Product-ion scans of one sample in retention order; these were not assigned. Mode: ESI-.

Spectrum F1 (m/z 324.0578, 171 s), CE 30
#1 [61.987]=100.00
#2 [175.024]=6.82

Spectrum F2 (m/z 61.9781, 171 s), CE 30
#1 [61.987]=100.00

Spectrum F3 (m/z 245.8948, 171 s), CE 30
#1 [61.987]=100.00
#2 [63.991]=1.53
#3 [153.908]=1.59
#4 [199.901]=40.09
#5 [245.895]=45.26

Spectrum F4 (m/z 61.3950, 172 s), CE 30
#1 [61.393]=100.00
#2 [61.397]=56.84
#3 [61.578]=28.81
#4 [61.724]=16.38
#5 [61.852]=37.84

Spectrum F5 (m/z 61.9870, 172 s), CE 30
#1 [61.987]=100.00

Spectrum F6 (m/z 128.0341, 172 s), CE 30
#1 [63.666]=1.36
#2 [73.832]=1.28
#3 [82.029]=1.80
#4 [128.034]=100.00

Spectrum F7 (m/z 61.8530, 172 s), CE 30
#1 [61.987]=100.00

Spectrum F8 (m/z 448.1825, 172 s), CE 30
#1 [61.987]=100.00
#2 [205.050]=1.46

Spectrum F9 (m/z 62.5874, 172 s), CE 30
#1 [61.987]=100.00
#2 [62.984]=3.79
#3 [62.991]=1.24

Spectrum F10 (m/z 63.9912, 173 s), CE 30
#1 [63.991]=100.00

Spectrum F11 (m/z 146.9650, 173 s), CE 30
#1 [61.987]=100.00
#2 [146.966]=1.14

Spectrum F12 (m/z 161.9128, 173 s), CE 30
#1 [61.987]=5.69
#2 [115.920]=100.00
#3 [161.913]=28.17

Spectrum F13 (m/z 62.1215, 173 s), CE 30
#1 [61.987]=100.00

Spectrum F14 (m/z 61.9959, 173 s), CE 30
#1 [61.987]=100.00

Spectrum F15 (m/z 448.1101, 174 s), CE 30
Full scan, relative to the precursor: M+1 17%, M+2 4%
#1 [61.987]=100.00
#2 [205.050]=1.22

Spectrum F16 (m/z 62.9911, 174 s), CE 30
#1 [62.984]=100.00
#2 [62.991]=29.37

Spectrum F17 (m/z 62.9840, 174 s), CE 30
#1 [62.984]=100.00
#2 [62.991]=31.32

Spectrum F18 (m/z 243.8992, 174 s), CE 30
#1 [61.987]=100.00
#2 [72.992]=2.24
#3 [103.919]=2.52
#4 [149.912]=1.03
#5 [151.913]=2.64
#6 [197.906]=46.31
#7 [215.920]=2.55
#8 [243.899]=50.00

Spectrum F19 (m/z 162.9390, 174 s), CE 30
#1 [61.987]=100.00
#2 [116.920]=10.59

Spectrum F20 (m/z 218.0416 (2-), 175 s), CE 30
#1 [81.698]=85.79
#2 [144.819]=63.43
#3 [158.017]=100.00
#4 [179.737]=71.97

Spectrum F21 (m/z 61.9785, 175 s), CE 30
#1 [61.987]=100.00

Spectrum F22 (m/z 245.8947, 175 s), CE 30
#1 [61.987]=100.00
#2 [63.991]=1.51
#3 [153.908]=1.99
#4 [199.901]=37.94
#5 [245.895]=39.31

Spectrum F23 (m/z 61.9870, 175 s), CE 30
#1 [61.987]=100.00

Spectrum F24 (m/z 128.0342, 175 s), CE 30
#1 [82.028]=1.99
#2 [89.404]=1.71
#3 [108.347]=1.80
#4 [118.491]=2.21
#5 [128.034]=100.00

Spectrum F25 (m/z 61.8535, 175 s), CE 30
#1 [61.987]=100.00

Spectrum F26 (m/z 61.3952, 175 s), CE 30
#1 [61.393]=30.57
#2 [61.397]=31.93
#3 [61.421]=7.62
#4 [61.590]=8.45
#5 [61.853]=100.00

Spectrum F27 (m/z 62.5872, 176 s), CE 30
#1 [61.987]=100.00
#2 [62.984]=2.84
#3 [62.991]=0.88

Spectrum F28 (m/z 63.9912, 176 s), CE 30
#1 [63.991]=100.00

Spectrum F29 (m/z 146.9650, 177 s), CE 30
#1 [61.987]=100.00

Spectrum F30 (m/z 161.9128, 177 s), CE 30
#1 [61.987]=7.03
#2 [115.920]=100.00
#3 [161.913]=30.62

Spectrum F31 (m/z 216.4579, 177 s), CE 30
#1 [59.013]=49.15
#2 [85.028]=34.38
#3 [124.890]=76.46
#4 [157.014]=36.72
#5 [188.894]=100.00

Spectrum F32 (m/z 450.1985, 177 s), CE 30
#1 [61.987]=100.00
#2 [62.984]=1.16
#3 [63.991]=10.80

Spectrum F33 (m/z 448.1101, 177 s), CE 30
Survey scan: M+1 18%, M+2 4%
#1 [61.987]=100.00
#2 [205.049]=1.62

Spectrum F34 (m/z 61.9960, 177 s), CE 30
#1 [61.987]=100.00

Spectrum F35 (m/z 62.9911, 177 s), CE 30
#1 [62.984]=100.00
#2 [62.991]=29.00

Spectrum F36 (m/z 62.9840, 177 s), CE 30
#1 [62.984]=100.00
#2 [62.991]=31.40

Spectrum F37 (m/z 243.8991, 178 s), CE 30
#1 [61.987]=100.00
#2 [72.992]=1.11
#3 [103.919]=2.04
#4 [151.913]=3.10
#5 [197.906]=44.17
#6 [215.920]=1.69
#7 [243.899]=38.40

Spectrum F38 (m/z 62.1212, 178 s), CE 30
#1 [61.987]=100.00

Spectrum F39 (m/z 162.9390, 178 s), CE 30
#1 [61.987]=100.00
#2 [116.920]=9.62

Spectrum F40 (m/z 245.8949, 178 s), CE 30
#1 [61.987]=100.00
#2 [63.991]=1.86
#3 [153.908]=2.29
#4 [199.901]=39.89
#5 [245.895]=41.70

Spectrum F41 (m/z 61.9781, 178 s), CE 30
#1 [61.987]=100.00

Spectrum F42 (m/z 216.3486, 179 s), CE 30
#1 [59.013]=68.90
#2 [65.968]=51.56
#3 [121.084]=53.22
#4 [124.890]=69.09
#5 [188.895]=100.00

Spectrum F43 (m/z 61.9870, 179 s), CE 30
#1 [61.987]=100.00

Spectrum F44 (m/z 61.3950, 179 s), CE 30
#1 [61.395]=84.33
#2 [61.420]=10.21
#3 [61.580]=22.00
#4 [61.591]=15.41
#5 [61.853]=100.00

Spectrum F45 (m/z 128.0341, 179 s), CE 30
#1 [52.005]=1.33
#2 [72.277]=1.35
#3 [73.495]=1.34
#4 [113.317]=1.34
#5 [124.425]=1.47
#6 [128.034]=100.00

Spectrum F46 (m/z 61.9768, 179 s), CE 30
#1 [61.987]=100.00

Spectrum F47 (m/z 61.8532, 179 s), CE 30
#1 [61.987]=100.00

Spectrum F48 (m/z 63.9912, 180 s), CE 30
#1 [63.991]=100.00

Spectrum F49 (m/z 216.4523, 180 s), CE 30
#1 [75.545]=18.10
#2 [85.028]=32.59
#3 [108.280]=19.96
#4 [111.687]=19.90
#5 [124.890]=48.61
#6 [188.894]=100.00

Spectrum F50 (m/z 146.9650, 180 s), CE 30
#1 [61.987]=100.00

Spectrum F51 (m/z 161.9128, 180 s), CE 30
#1 [61.987]=6.01
#2 [115.900]=1.18
#3 [115.920]=100.00
#4 [161.913]=30.37

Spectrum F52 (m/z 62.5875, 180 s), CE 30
#1 [61.987]=100.00
#2 [62.984]=3.09
#3 [62.991]=0.99

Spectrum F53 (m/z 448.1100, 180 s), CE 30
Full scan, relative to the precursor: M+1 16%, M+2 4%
#1 [61.987]=100.00
#2 [205.050]=1.59

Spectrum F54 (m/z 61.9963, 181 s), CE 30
#1 [61.987]=100.00

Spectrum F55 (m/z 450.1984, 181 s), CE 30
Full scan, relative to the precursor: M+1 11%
#1 [61.987]=100.00
#2 [63.991]=8.69

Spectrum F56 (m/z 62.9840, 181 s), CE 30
#1 [62.984]=100.00
#2 [62.991]=31.54

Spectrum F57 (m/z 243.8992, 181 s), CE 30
#1 [61.987]=100.00
#2 [103.919]=2.13
#3 [149.912]=1.19
#4 [151.913]=2.43
#5 [197.906]=43.70
#6 [215.920]=2.29
#7 [243.899]=49.05

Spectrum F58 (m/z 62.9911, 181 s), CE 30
#1 [62.984]=100.00
#2 [62.991]=30.98

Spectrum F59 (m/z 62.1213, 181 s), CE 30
#1 [61.987]=100.00

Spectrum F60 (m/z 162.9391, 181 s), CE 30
#1 [61.987]=100.00
#2 [116.920]=9.31

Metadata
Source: Arabidopsis thaliana
MS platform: Thermo Q Exactive HF hybrid Orbitrap
Material: plant tissue
Method: HILIC amide, negative mode
Study: Arabidopsis Nit1 knockout metabolomics
